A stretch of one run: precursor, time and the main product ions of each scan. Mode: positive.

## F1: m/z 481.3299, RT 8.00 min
strong (>30%): 339.2312
medium (5-30%): 421.3032 340.2346 427.1971 184.8904 90.9792 165.0939 219.0622 249.1028 140.0701 181.0182 224.8915 310.3122 339.1820

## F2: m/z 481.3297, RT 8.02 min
strong (>30%): 140.0682
medium (5-30%): 339.2225 481.3329 213.1532 479.3638 162.9123 438.2330 463.3875 120.0102 155.1162 324.2694 139.1095 290.2764 301.2214

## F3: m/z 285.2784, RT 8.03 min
strong (>30%): 103.0765 181.1619 229.2198 167.1410 99.1190 111.0763 130.0909 212.2060 149.1331 201.1782 89.0605 219.1984 263.8942 131.0886

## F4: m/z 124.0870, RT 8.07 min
strong (>30%): 124.0870
weak (<5%): 83.0611

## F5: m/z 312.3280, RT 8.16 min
strong (>30%): 312.3268
medium (5-30%): 149.0643 107.0806 238.2121 177.1683
weak (<5%): 131.0845 183.1260 184.8830 224.0808 214.0836 170.0755 80.9466 196.1808 298.3290

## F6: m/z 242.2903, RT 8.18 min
strong (>30%): 85.1030 171.0620 238.8790 176.8822 90.9795 184.0723

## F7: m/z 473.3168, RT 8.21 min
strong (>30%): 361.1925 417.2528 473.3219 305.1353 249.0674 471.3271
medium (5-30%): 418.2573 471.3876 362.1902 140.1055 363.2076 187.1128 242.8376 355.1848

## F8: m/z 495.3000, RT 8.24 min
strong (>30%): 495.2964
medium (5-30%): 329.2995 205.1273 167.0380 335.8472 425.3057 437.3669 90.9751 133.1038 154.9968 406.7471 493.4499 133.0007 233.1868

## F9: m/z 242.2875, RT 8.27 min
strong (>30%): 242.2838
medium (5-30%): 79.0535 190.8186 202.9056 233.8916 203.1084 109.1010 210.0601

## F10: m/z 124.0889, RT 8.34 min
strong (>30%): 124.0868
weak (<5%): 83.0615 115.9614 107.0579 116.9707 82.9393

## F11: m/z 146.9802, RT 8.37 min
strong (>30%): 123.9646
medium (5-30%): 122.9706 146.9783 121.9725

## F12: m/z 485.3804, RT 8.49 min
strong (>30%): 326.2759 184.8895 140.1120 426.2165 229.0659 285.0520 383.3699 429.1607 327.2961 162.1182 328.2919 416.6931 127.0511 389.1137

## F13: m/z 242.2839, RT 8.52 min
strong (>30%): 242.2826
medium (5-30%): 85.1080 97.0994 228.8492 107.9664 174.1141

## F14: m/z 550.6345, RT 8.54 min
strong (>30%): 550.6327
medium (5-30%): 184.8827 548.4868 548.3601 313.2880 461.2654
weak (<5%): 90.9729 138.0536 298.3436 337.1113 547.4875 215.1656 548.4198 363.7056

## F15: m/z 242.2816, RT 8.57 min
strong (>30%): 242.2840
medium (5-30%): 172.0794 124.0957
weak (<5%): 202.9016 225.0730 90.9741 141.1591

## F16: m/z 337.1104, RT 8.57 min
strong (>30%): 335.2524 200.8614 248.9418 80.9497 301.1445 123.0430 319.2961 229.1044 293.9076 199.0891 226.1356 270.8102 111.0805

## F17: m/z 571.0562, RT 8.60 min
strong (>30%): 571.0524
medium (5-30%): 568.5685 128.9572 336.9327 569.4474 169.0301 248.1548 504.0366 106.0743 371.1203 537.5095 248.8517 444.3792 391.9031

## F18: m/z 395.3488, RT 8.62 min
strong (>30%): 395.3466
medium (5-30%): 226.9467 158.9615 309.0429 178.1275 264.2686 316.1049 377.7977 83.0824 139.1170 351.8302 393.2253
weak (<5%): 198.9541 85.0298

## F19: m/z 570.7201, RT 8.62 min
strong (>30%): 570.7205
medium (5-30%): 247.8338 346.7841 119.0900 390.2654 551.5312 552.4974 267.1625 245.1656 215.1476 288.9483 363.8546 464.7141 534.5237

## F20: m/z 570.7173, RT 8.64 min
strong (>30%): 570.7172
medium (5-30%): 186.1249 81.0282 169.0316 509.9683 364.8823 482.7590 505.3329 345.7690 429.7274 444.4799 555.4857 175.9588 244.1713

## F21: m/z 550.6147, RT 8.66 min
strong (>30%): 298.3494 118.8460 296.2305 140.9611 324.2927
medium (5-30%): 296.3008 548.4972 284.8163 291.1528 153.0861 324.8087 460.7473 80.9480 280.8978

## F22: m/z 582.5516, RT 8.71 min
strong (>30%): 564.5356 264.2683
medium (5-30%): 565.5400 265.2722 546.5300 355.2695 566.5364 547.5283 252.2679
weak (<5%): 565.4779 564.4360 282.2731 517.5228 140.0617

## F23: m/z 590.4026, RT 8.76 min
strong (>30%): 587.5529 590.4019 588.5572
medium (5-30%): 588.7836 466.2393 310.3154 413.2891 343.1624 342.7776 284.8126 569.4193 269.9026 587.3645 284.7725

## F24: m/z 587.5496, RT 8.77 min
strong (>30%): 587.5536
medium (5-30%): 236.2358 184.8857 585.4516 586.0394 325.2144 216.9186 80.9488 421.4324
weak (<5%): 318.9829 210.1120 200.8465 352.7907 152.0299

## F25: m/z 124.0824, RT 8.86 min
strong (>30%): 83.0586 115.9656 84.0471 84.0807 100.9515

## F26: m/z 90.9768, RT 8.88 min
strong (>30%): 88.0047 87.9706
medium (5-30%): 78.9987

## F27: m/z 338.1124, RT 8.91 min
strong (>30%): 338.1111
medium (5-30%): 282.2642 226.0591 336.1997 147.0117 293.1320 184.8826 195.1263

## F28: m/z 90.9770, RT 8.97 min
strong (>30%): 88.0039

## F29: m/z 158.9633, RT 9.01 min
strong (>30%): 90.9771
medium (5-30%): 132.0007 100.0737 133.0485 123.1204 132.1045
weak (<5%): 117.9560

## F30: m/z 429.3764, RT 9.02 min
strong (>30%): 429.3745 226.9487 90.9766 165.0885
medium (5-30%): 158.9640 427.2964 151.0652 247.1687 427.3376 258.8870 177.0922 140.0670 220.1425 177.1336

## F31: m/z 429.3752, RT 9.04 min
strong (>30%): 429.3733 226.9518 165.0925
medium (5-30%): 90.9783 177.0919 427.3009 184.8917 149.0978 427.2476 135.1153 219.1406 427.3456 163.1131
weak (<5%): 409.3862

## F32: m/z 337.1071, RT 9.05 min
strong (>30%): 109.1043 185.8826 335.2152 90.9781 222.9327 278.0643 334.3736 334.9649

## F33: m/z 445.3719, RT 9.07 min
strong (>30%): 443.3297
medium (5-30%): 81.9136 107.9647 443.3792 139.0767 306.9295 82.9438 151.1663 342.7704 406.3101 167.0343 179.1680 320.8540 110.0303

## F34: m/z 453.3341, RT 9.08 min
strong (>30%): 453.3328 187.0364
medium (5-30%): 216.9253 302.8337 218.9175 285.8110 242.9239 270.3116 445.3290 205.0368 392.9879 226.9468 340.7672 125.0203

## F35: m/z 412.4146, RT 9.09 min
strong (>30%): 412.4178
medium (5-30%): 282.8185 80.9453 410.2191 149.0942 242.2884 82.9450 286.9916 143.0882 133.1031 237.0540 158.9635 394.3164 395.2923

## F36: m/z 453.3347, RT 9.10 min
strong (>30%): 187.0358 453.3291
medium (5-30%): 216.9248 80.9475 256.9683 302.8303 205.0330 285.8055 315.2383 392.9799 158.9746 309.1366 451.2090 90.9750

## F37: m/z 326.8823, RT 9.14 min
strong (>30%): 90.9763 158.9642
medium (5-30%): 280.8994 95.0152 325.1694 325.1956 217.8649 262.9022 184.8897 93.0320 195.0412 168.1018 261.8904 160.0529

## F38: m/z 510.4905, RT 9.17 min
strong (>30%): 264.2682 492.4763 236.2362 493.4787
medium (5-30%): 265.2726 282.2826 252.2696 494.4910 237.2414 224.2384 474.4707 508.5903 462.4771 475.4662

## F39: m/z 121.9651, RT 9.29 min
strong (>30%): 121.9650
medium (5-30%): 98.9481

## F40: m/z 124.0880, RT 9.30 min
strong (>30%): 124.0867
weak (<5%): 83.0615 97.0654 84.0679

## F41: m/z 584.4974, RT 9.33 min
strong (>30%): 584.5057
medium (5-30%): 80.9479 582.3661 190.9006 244.1619 283.1646 184.8860 264.2686 568.5129 416.7936 582.8684 447.7325 582.3060 269.9304

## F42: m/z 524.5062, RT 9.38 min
strong (>30%): 522.5967 264.2666 190.9018 506.4896 507.4962
medium (5-30%): 226.9521 265.2681 184.8876 252.8768 473.0761 324.1605 388.8580 251.0822 489.4883

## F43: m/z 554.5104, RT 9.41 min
strong (>30%): 551.6319 264.2699 536.4974 216.9247
medium (5-30%): 282.2867 537.5190 552.6301 518.4756 80.9483 283.2775 82.9426 90.9763 342.7679 147.1141

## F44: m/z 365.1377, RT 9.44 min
strong (>30%): 365.1344
medium (5-30%): 90.9781 226.9505 158.9601 200.9508 363.1303 363.1645
weak (<5%): 80.9458 91.9807 235.0622 319.1868 305.1300

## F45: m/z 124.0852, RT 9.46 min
strong (>30%): 124.0863
weak (<5%): 83.0614 84.0432 87.9959 105.9531 116.9784

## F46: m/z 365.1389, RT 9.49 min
strong (>30%): 365.1378
medium (5-30%): 226.9524 363.1993 234.0630 175.1550 189.1649 167.0657 135.1022 162.9967 231.2105 233.2224 292.1284 162.1750
weak (<5%): 270.8865

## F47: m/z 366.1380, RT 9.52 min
strong (>30%): 366.1379
medium (5-30%): 97.1043 179.0670 127.1492 168.0378 163.1458 215.1697 184.8729 181.0437 162.0056 200.9507 320.2178 172.0323 322.9516

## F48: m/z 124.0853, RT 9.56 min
strong (>30%): 124.0864
weak (<5%): 83.0597 107.0566 82.0668

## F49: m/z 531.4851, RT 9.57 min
strong (>30%): 531.4889 226.9503
medium (5-30%): 90.9742 158.9629
weak (<5%): 529.2934 327.2467 365.2225 284.8300 328.9015 529.3990 191.0172 362.9320 189.0486 199.8819

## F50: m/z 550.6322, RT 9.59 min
strong (>30%): 550.6266
medium (5-30%): 298.3472
weak (<5%): 548.4963 216.9251 282.2862 90.9775 264.2634 424.6999 148.9290 395.2177 456.6992 384.9570 188.9147 207.2155

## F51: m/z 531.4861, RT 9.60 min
strong (>30%): 531.4846 226.9523
medium (5-30%): 158.9640 90.9775
weak (<5%): 352.8016 264.2766 159.9750 87.9768 492.9696 189.9060 529.3943 392.8877 165.0515 362.9162

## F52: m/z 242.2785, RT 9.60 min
strong (>30%): 85.1033 107.9661 146.0631 175.9521 159.0107 90.9734

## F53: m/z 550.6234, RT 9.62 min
strong (>30%): 550.6274
medium (5-30%): 298.3450
weak (<5%): 226.9588 299.3531 532.5084 338.8755 424.7521 481.2444 286.9706 296.3268 264.2693 547.3873 548.7443 236.2352

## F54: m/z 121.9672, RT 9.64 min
strong (>30%): 121.9664
medium (5-30%): 98.9520

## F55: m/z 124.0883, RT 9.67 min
strong (>30%): 124.0867
weak (<5%): 83.0620 107.0628 122.0884

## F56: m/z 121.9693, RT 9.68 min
strong (>30%): 121.9677
medium (5-30%): 98.9535 83.0604

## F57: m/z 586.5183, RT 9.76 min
strong (>30%): 586.5163 584.5604
medium (5-30%): 566.5583 280.3026 567.5538 299.3130 298.3079 226.9572 313.0349 158.9620 236.2357 123.1149 336.9362 504.8364

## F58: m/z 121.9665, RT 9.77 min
strong (>30%): 121.9648
medium (5-30%): 122.0944 121.5449

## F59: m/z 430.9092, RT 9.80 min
strong (>30%): 226.9499 90.9770
medium (5-30%): 158.9648 429.2895 227.9527 159.9685 297.1508 429.3639 135.0050
weak (<5%): 186.0983 429.2475 390.1952 428.4714 233.0300

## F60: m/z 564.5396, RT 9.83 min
strong (>30%): 264.2680 546.5249
medium (5-30%): 547.5302 265.2713 226.9481 430.9118 158.9623 362.9253 282.2828 90.9758 252.2647
weak (<5%): 310.3071 528.5122 562.3314

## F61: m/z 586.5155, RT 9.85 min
strong (>30%): 586.5218
medium (5-30%): 264.2680 216.9247 226.9509 282.2782 584.5568 184.8892 158.9635
weak (<5%): 420.8603 543.0031 583.7428 258.9077 572.5408 583.8915

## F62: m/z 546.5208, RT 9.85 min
strong (>30%): 264.2676 298.3497
medium (5-30%): 265.2657 345.2373 82.9465 507.0462 252.2627 216.9202 399.4193 107.9729 226.9543 343.2166 94.1216 235.0493

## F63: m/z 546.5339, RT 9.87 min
strong (>30%): 264.2714 298.3503 158.9651 175.0368 296.3330
medium (5-30%): 282.2742 226.9514 326.9056 320.8665 200.9477 266.8625 119.9769 345.2381 121.1037

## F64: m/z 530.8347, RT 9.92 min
strong (>30%): 226.9500 90.9770
medium (5-30%): 158.9619 362.9327 192.9230 228.9520 411.0347 235.0197 264.2679
weak (<5%): 101.0705 363.9348 80.9478 276.9568 365.2547

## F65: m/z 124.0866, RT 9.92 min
strong (>30%): 124.0867
weak (<5%): 83.0623

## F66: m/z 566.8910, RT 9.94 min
strong (>30%): 226.9521 362.9226 430.9128 158.9650 90.9764
medium (5-30%): 294.9341 499.2184 564.6418 227.9548 300.2985 310.3078 253.1432 563.3642 199.0004

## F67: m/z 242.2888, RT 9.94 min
strong (>30%): 107.9668 195.9645
medium (5-30%): 184.8826 148.9563 240.2453 153.9606 85.0993 185.8903 209.0767 90.9786 158.9639 172.9765

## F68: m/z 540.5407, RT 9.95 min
strong (>30%): 540.5342 522.5229 336.9251 284.2964 266.2838
medium (5-30%): 256.2637 523.5236 404.9110 200.9486 537.5312 90.9785 158.9619 99.1124 538.5339

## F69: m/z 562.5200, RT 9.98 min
strong (>30%): 562.5139 559.5135 560.5199 226.9533
medium (5-30%): 158.9626 559.3752 430.9072 560.3781 345.2435 560.4194 560.4698 536.8917 317.1258 174.9462

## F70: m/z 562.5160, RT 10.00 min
strong (>30%): 562.5163 559.5179
medium (5-30%): 560.5129 226.9520 158.9643 559.3726 559.4152 559.4382
weak (<5%): 90.9771 532.3393 327.7625 329.2155 289.1455 299.0456

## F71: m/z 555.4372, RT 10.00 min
strong (>30%): 216.9271 327.2256 553.3555 552.6437 158.9556 264.2655 273.1682 226.9471 328.2296 252.8724 387.0327 501.3241 190.8238 274.1868

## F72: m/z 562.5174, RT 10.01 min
strong (>30%): 562.5156
medium (5-30%): 559.5182 158.9657 560.5230 559.4758 226.9509
weak (<5%): 560.4715 559.3876 560.3913 496.9111 330.8548 148.0088 492.9828 80.9388

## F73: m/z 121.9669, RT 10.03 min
strong (>30%): 121.9664 122.0972
medium (5-30%): 122.0679

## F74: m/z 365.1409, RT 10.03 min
strong (>30%): 365.1395 90.9770 226.9499 158.9632
medium (5-30%): 195.1067 140.0687 80.9481 347.1205 296.9060 233.0347 177.9786 193.0856 287.2806 298.9987

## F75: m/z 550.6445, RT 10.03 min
strong (>30%): 298.3420
medium (5-30%): 248.9595 316.9968 354.9840 534.5471 314.9714 216.9180 250.2623 277.1518 299.3663 505.2466 357.3930 90.9706 422.8869

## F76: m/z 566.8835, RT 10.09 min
strong (>30%): 226.9508 362.9260 430.9140 158.9644
medium (5-30%): 90.9783 282.2816 310.3130 564.6136 126.1438 294.9429 563.5257 263.2338 327.3375 523.0056

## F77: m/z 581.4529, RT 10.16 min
strong (>30%): 581.4505
medium (5-30%): 325.2117 301.2145 578.6697 140.0657 579.6588 216.9219 395.2519 303.9469 302.2183 442.8644 263.9545 408.2648 510.9906

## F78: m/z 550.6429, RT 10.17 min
strong (>30%): 298.3513 90.9740
medium (5-30%): 299.3463 226.9528 158.9622 548.3681 345.1898 534.5629 383.1045 528.9974 208.8914 264.1687 511.0154 188.1571

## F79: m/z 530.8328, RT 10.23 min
strong (>30%): 226.9511
medium (5-30%): 158.9627 90.9771
weak (<5%): 269.1043 270.9819 297.0007 227.9487 338.2138 305.1657 414.9616 226.9148 529.1396 173.0125 328.2286

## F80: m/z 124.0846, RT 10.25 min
strong (>30%): 124.0866
weak (<5%): 83.0608 115.9621

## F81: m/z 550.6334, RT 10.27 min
strong (>30%): 550.6294
medium (5-30%): 298.3469 226.9503
weak (<5%): 296.3300 536.5466 547.2820 345.3514 407.1314 450.9154 243.9794 277.0294 345.2323 548.6306 294.1482

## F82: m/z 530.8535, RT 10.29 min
strong (>30%): 226.9500
medium (5-30%): 158.9642 90.9763 227.9516 326.8707 158.9254 162.9964 493.0463 332.0330
weak (<5%): 137.9492 299.1377 449.0324 398.2232 228.9550

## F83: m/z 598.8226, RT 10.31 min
strong (>30%): 226.9498 158.9640 362.9285
medium (5-30%): 294.9415 596.3784 324.9087 90.9758 227.9577 325.1990 430.9056 191.0167 184.8871 260.8908 286.1488

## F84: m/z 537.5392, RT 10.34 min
strong (>30%): 282.2802 537.5388
medium (5-30%): 200.9527 226.9536 283.2866 281.2912 343.2157 299.3051 235.9658 497.0223 491.1813 216.8872 351.1465 135.0078

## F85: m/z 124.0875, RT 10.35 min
strong (>30%): 124.0867
weak (<5%): 98.0598 83.0601 84.0399 100.9486

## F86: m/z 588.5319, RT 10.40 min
strong (>30%): 588.5395 226.9499
medium (5-30%): 247.0602 585.5497 158.9665 286.9005 319.0023 294.9363 422.7465 545.9476 222.9762 586.5674 317.2027 454.9657

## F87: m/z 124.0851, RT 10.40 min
strong (>30%): 124.0865
weak (<5%): 83.0601 107.0503 84.0797 108.0632

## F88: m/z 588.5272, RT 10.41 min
strong (>30%): 90.9757 352.8958 226.9534 216.9230
medium (5-30%): 337.2167 354.9827 251.0052 386.9248 529.6889 586.9340 586.4288 216.0899 353.0530 214.9496

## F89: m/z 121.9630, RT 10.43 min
strong (>30%): 121.9659
medium (5-30%): 95.0581 110.9425 94.0266 79.0568

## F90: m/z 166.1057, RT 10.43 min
strong (>30%): 124.0885
medium (5-30%): 125.0822 124.0410 148.0889 138.9841 123.0948 149.0986 125.1046 124.0658 163.0859

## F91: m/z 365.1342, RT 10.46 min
strong (>30%): 90.9769 226.9509 365.1382 158.9650
medium (5-30%): 295.1024 363.1761 160.9696 226.9906
weak (<5%): 237.1080 233.1123 184.8951 230.0985 243.1013 92.9838

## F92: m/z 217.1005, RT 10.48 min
strong (>30%): 217.1035 90.9790
medium (5-30%): 80.9475 82.9456 158.9644

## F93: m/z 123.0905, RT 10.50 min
strong (>30%): 123.0915
weak (<5%): 101.9362 83.0602

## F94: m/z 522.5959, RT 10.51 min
strong (>30%): 522.6014
medium (5-30%): 226.9507 82.9393 158.9626 389.2610 318.9956 475.8119 232.9602 318.8730 90.9803 216.9295 260.1807 484.0007 473.9266

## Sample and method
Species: Homo sapiens
Acquired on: impact
Method: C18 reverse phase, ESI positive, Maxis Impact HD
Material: feces
Extract: ethanol-water (9:1)
Time: day 2
Clinical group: healthy
Title: Malawi Legume Study
Tags: Stool, metabolomics
MassIVE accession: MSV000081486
